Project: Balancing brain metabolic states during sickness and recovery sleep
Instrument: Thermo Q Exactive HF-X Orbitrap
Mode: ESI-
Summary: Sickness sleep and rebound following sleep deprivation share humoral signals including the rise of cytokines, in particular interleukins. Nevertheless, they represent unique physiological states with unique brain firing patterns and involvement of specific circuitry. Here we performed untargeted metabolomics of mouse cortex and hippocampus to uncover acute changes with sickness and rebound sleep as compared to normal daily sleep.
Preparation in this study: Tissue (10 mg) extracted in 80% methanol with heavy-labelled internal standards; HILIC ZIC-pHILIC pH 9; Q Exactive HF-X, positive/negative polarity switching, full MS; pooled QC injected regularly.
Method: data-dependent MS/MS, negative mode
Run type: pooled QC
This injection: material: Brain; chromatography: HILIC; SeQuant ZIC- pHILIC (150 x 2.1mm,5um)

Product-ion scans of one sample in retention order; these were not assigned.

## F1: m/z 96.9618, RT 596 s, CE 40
78.9590 100

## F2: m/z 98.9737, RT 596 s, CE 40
57.0344 4
78.9590 38
80.9632 100
98.9738 25

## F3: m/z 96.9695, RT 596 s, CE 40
78.9589 100
96.9695 17

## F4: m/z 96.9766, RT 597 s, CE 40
78.9590 100

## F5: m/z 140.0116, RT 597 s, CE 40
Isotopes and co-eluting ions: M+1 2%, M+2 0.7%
78.9589 100
140.0118 5

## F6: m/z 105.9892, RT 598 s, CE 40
59.9963 100
78.9589 94
105.9892 13

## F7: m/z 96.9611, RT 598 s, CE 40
78.9589 100

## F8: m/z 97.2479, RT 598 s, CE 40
78.9589 100

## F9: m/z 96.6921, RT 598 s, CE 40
78.9589 100

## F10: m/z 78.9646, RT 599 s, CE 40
78.9590 100

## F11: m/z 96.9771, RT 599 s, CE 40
78.9589 100

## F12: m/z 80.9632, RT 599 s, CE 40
62.9640 6
78.9590 85
80.9633 100

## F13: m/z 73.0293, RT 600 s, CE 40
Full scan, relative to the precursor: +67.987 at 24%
71.0135 1
73.0294 100

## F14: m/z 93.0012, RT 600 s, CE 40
65.0394 30
73.0115 45
74.9907 100
76.9875 60
93.0014 37

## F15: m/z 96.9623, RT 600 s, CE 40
78.9589 100

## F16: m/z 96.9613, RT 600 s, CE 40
78.9589 100

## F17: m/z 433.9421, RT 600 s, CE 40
78.9589 32
96.9695 100
176.9358 32
194.9467 79

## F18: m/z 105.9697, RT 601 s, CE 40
59.9963 85
78.9589 100
105.9698 5

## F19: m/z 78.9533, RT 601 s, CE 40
78.9589 100

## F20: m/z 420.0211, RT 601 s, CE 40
54.0348 4
62.9715 3
78.9590 100
96.9695 40
127.8631 4
138.9802 5
150.9808 5
228.0785 8
228.1112 9
322.0443 87

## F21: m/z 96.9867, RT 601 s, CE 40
78.9590 100

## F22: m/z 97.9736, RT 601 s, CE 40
70.0296 3
78.9589 67
79.9632 100
80.9632 10
97.9737 27

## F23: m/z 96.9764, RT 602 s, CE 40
78.9589 100

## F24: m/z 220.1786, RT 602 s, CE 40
55.0363 1
55.0441 1
78.9590 47
96.9697 2
148.0530 6
158.9254 2
205.1234 24
220.1786 100

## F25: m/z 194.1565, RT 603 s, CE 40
78.9589 35
96.9694 100
158.9252 4
176.9357 9

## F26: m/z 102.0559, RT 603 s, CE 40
73.0296 28
84.0455 8
102.0559 100

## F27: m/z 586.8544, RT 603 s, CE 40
96.9692 79
194.9461 81
227.0016 100
227.0378 80
292.9231 42
304.2788 72
452.7921 40

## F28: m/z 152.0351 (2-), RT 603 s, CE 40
55.8973 1
56.6077 1
58.0560 1
63.6758 1
70.8689 2
78.9588 5
80.9649 4
83.2670 1
122.0372 28
125.4886 1
135.0325 2
137.0196 6
152.0350 100
246.7548 1

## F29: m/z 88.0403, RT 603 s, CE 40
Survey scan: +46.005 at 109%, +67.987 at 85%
57.8906 5
75.9286 4
88.0403 100

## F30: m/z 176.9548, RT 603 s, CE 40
78.9590 100
158.9252 26
